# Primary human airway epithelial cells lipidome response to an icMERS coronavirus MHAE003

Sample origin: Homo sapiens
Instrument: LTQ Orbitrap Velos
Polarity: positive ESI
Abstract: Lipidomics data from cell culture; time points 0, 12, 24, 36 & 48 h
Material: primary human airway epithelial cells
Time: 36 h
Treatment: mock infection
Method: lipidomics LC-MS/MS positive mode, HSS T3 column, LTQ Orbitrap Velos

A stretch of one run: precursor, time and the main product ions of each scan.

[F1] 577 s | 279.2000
strong (>30%): 205.0316 261.1870
medium (5-30%): 149.0190 195.1531 203.1421 221.1423 223.1638 233.1279 243.1971 247.1313

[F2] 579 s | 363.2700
strong (>30%): 209.1126 291.2188 303.2598 345.2739
medium (5-30%): 289.2776 305.2498 307.2057 327.2806 346.3041 348.2969

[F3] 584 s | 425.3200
strong (>30%): 407.2861
medium (5-30%): 365.2013 367.3433 369.2421 378.3437 380.3447 389.3297 393.3190 408.2676 425.3157

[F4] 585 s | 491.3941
strong (>30%): 102.1095 376.3164 390.3340 391.3844 404.3618 416.2803 433.3429 446.3268 473.4076 474.4251

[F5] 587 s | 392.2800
strong (>30%): 308.1967 336.1471 392.2816
medium (5-30%): 207.1122 374.2423
weak (<5%): 224.1387 293.2055 294.1880 317.2048 373.2669

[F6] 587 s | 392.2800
strong (>30%): 374.3059
medium (5-30%): 308.2066 336.2097
weak (<5%): 329.1799 347.2490 356.2910 375.1715

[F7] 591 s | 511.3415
strong (>30%): 410.3034 412.2553
medium (5-30%): 399.3331 406.2666 411.3423 451.2976 453.3715 466.3782 493.4235 494.3979

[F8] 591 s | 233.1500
strong (>30%): 149.0596 233.1537
medium (5-30%): 205.1222 215.1431
weak (<5%): 135.0804 177.0910 187.1114 189.1274 191.1069 205.0858

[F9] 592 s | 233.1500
strong (>30%): 149.0337 205.0770 215.0901
medium (5-30%): 135.0674 163.1136 175.1421 177.0935 187.1344 189.1960 191.1178

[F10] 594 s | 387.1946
strong (>30%): 332.1337
medium (5-30%): 175.0151 176.0188 276.0712 304.1651 331.1302
weak (<5%): 105.0700 231.0779 232.0803 275.0677

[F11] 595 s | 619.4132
strong (>30%): 210.1668 506.4870 507.4460
medium (5-30%): 138.0748 479.4697 480.5721 543.4269 545.4945 561.3896 601.4568

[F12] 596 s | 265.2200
strong (>30%): 247.2057
medium (5-30%): 123.0796 137.1374 149.0908 195.1205 207.1786 209.1574 218.1380 219.2011 229.2177

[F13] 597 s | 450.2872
strong (>30%): 405.2647 433.2946
medium (5-30%): 377.3232 404.3915 432.3632
weak (<5%): 376.2803 387.2201 392.3188 394.1784

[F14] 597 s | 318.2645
strong (>30%): 300.2063
medium (5-30%): 196.1753 216.2217 222.0330 255.1909 258.1890 260.3007 262.2396 286.2199 301.2019

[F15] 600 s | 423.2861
strong (>30%): 96.0703 350.2348 378.2734
medium (5-30%): 98.0488 169.0639 377.2898 405.2897
weak (<5%): 195.0649 321.1643 365.2915

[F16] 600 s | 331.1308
strong (>30%): 174.9752 231.0393 274.9766 313.1591
medium (5-30%): 83.0428 181.0918 209.1057 227.0850 247.1233 285.1747

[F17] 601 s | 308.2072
strong (>30%): 277.2279 291.2281
medium (5-30%): 140.1724 221.2281 251.2886 253.2148 263.2034 273.2220 281.2417 291.9489

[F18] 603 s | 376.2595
strong (>30%): 293.3025 331.2833 358.2976
medium (5-30%): 292.2430 302.2786 306.1469 313.3339 316.3207 348.2978 359.2768

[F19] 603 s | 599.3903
strong (>30%): 184.1220 216.0920 298.1685 467.3644 499.3246
medium (5-30%): 302.1650 376.3239 385.2866 459.3509 554.4224

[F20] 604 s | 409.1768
strong (>30%): 140.0609 390.3235 391.3200
medium (5-30%): 306.2032 308.1640 349.3297 363.2775 373.3394 377.2530 392.3173

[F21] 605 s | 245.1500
strong (>30%): 149.1202 175.1142 187.0747 189.1376 203.0882 217.1386 227.1475
medium (5-30%): 123.0668 135.0545 201.1511

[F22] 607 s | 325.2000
strong (>30%): 307.2545
medium (5-30%): 119.0692 137.0760 179.1013 251.1976 265.2032 279.2427 293.2565 306.3098 308.1584

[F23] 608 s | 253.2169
strong (>30%): 235.1881
medium (5-30%): 138.1050 180.1539 181.1660 195.0897 196.1528 197.1214 207.1427 217.1513 236.1292

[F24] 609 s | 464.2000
strong (>30%): 376.3046 407.3131 408.1481 446.3607 447.2124
medium (5-30%): 352.3701 377.3208 401.4112 419.3605 445.4000

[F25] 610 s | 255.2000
strong (>30%): 195.1733 237.1992
medium (5-30%): 153.1182 181.2264 197.1869 199.1234 209.2023 219.1885 223.2094 238.1121

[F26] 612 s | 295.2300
strong (>30%): 149.0988 277.2260
medium (5-30%): 237.1832 239.1497 241.2476 259.2349 278.0195
weak (<5%): 167.2031 235.2557 249.2253

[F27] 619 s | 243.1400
strong (>30%): 215.1336 225.1507
medium (5-30%): 173.0892 187.1697 201.1416
weak (<5%): 185.1959 207.1618 226.1862

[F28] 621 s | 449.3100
strong (>30%): 376.2595
medium (5-30%): 140.1433 181.0966 292.2022 302.1861 386.2435
weak (<5%): 149.0596 320.1973 404.2558 432.3205

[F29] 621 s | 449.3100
strong (>30%): 404.2893
medium (5-30%): 376.3266 391.3161 431.3776 432.3608
weak (<5%): 181.1110 386.2968 389.3155 393.1595

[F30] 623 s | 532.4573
strong (>30%): 393.3734 420.3818 421.3619
medium (5-30%): 140.0797 281.1918 378.3676 379.3779 394.3438 419.4256 515.3683

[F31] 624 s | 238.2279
strong (>30%): 166.1561 221.2369
medium (5-30%): 124.0507 138.0854 139.1302 196.1317 220.1674
weak (<5%): 126.1120 180.1746 195.1384

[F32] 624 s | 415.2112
strong (>30%): 119.0178 397.3054
medium (5-30%): 249.0791 295.1189 313.2238 369.1752 370.2964 383.3367 396.2804 398.2498

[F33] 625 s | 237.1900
strong (>30%): 116.9681 195.0361
medium (5-30%): 119.0492 121.1013 134.9786 179.1433 219.1742
weak (<5%): 107.0856 181.1223 219.1379

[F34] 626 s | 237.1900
strong (>30%): 195.0090 219.1513
medium (5-30%): 119.0059 153.0347 163.1031 177.0921 179.0988 181.1335 191.1828 201.1268

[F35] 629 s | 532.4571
strong (>30%): 393.3831 420.3766
medium (5-30%): 140.0563 281.1950 378.3996 419.4247 514.4344

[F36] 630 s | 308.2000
strong (>30%): 207.1129 224.1395 308.1974
medium (5-30%): 102.0915 290.1873
weak (<5%): 123.0554 140.1435 225.1237 291.1705

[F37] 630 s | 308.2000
strong (>30%): 207.1048 224.1336
medium (5-30%): 225.0916 270.9240 290.2433 291.1709
weak (<5%): 207.9291 299.1056

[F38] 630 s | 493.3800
strong (>30%): 102.1278
medium (5-30%): 380.2530 381.2579 493.3834
weak (<5%): 338.2550

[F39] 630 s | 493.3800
strong (>30%): 380.2888 381.2993 392.3075
medium (5-30%): 102.1170 338.2750 393.2975 394.2577
weak (<5%): 226.1091 475.4063 476.4026

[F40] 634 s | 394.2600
strong (>30%): 309.2000 310.2029 376.2499
medium (5-30%): 282.2030 308.1970 394.2607
weak (<5%): 207.1122 208.1174 209.1174 375.2490

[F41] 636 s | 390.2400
strong (>30%): 306.1743
medium (5-30%): 307.1058 333.1214 334.1328 362.2461 372.2506 390.2430
weak (<5%): 223.0377 289.1617 332.1431

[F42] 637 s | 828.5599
strong (>30%): 437.4377 442.2582 546.3225 643.6879 654.8351 730.4371 741.6586 768.6013 783.5823 810.6621

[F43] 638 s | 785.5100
strong (>30%): 392.3106 393.3160 394.2978 767.6505
medium (5-30%): 399.1467 600.5231 673.5972 753.5538 768.7142 777.1077

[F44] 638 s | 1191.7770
strong (>30%): 289.2982 572.8876 772.6024 787.3103 825.5271 884.3776 1086.7190 1115.4363 1131.9253 1155.7274

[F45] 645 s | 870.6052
strong (>30%): 685.7915
medium (5-30%): 574.5677 783.6290 797.9916 803.5918 810.6573 826.1428 838.7213 852.8044 853.7587

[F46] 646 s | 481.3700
strong (>30%): 393.2991 394.3166
medium (5-30%): 392.2912 462.5267 463.3723
weak (<5%): 395.3029 421.3569 423.3603

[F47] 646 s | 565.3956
strong (>30%): 392.2502 547.4061
medium (5-30%): 156.1041 174.1098

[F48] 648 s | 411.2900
strong (>30%): 393.3593
medium (5-30%): 233.1436 351.3220 353.2739 365.3387 366.2986 375.3588 392.4718 394.3360 402.3947

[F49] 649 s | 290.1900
strong (>30%): 234.1924 271.2250 272.2265
medium (5-30%): 149.1053 167.1001 171.1698 207.1649 233.2646 261.2672 273.1679

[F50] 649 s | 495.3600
strong (>30%): 103.1324 392.2698 393.3834 394.2986 477.4541
medium (5-30%): 435.4467 437.3989 439.2699 450.3642 486.8748

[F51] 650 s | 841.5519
strong (>30%): 450.3345 656.7073 809.6470 823.5791 824.5647
medium (5-30%): 449.3767 542.3541 656.0350 754.6130 805.6135

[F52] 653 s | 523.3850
strong (>30%): 132.1056 505.3196
medium (5-30%): 392.4119 393.3854 410.4557 411.3959 449.4589 465.2055 491.4864 506.3837

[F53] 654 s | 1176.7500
strong (>30%): 1089.9100 1118.7593 1147.7686 1157.5808
medium (5-30%): 802.2644 817.5890 832.5754 1076.6669 1091.8833 1114.6554

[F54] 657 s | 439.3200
strong (>30%): 310.2027 376.2497 394.2603
medium (5-30%): 149.0593 308.1978 309.2003 375.2473 393.2584
weak (<5%): 140.1438 383.1396

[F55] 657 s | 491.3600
strong (>30%): 100.1122 392.2543
medium (5-30%): 308.1971 374.2438 379.2692

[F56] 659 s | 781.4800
strong (>30%): 390.2784 749.6801 763.5830 764.5342
medium (5-30%): 694.6033 722.3601 723.4386 734.9734 748.8375 751.4904

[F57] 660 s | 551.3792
strong (>30%): 392.2790 533.4392
medium (5-30%): 142.0705 160.0759
weak (<5%): 392.9431

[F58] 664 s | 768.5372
strong (>30%): 385.3034 467.4013 668.5564
medium (5-30%): 184.1484 302.1954 585.4781
weak (<5%): 628.4707 750.7509

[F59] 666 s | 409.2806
strong (>30%): 392.3124
medium (5-30%): 311.2815 336.3575 373.6719 391.3293
weak (<5%): 353.2675 374.2916

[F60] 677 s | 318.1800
strong (>30%): 149.0603 289.2277 290.2491 299.2227 300.2460
medium (5-30%): 234.1686 245.1769 271.2535 272.2719 301.2289
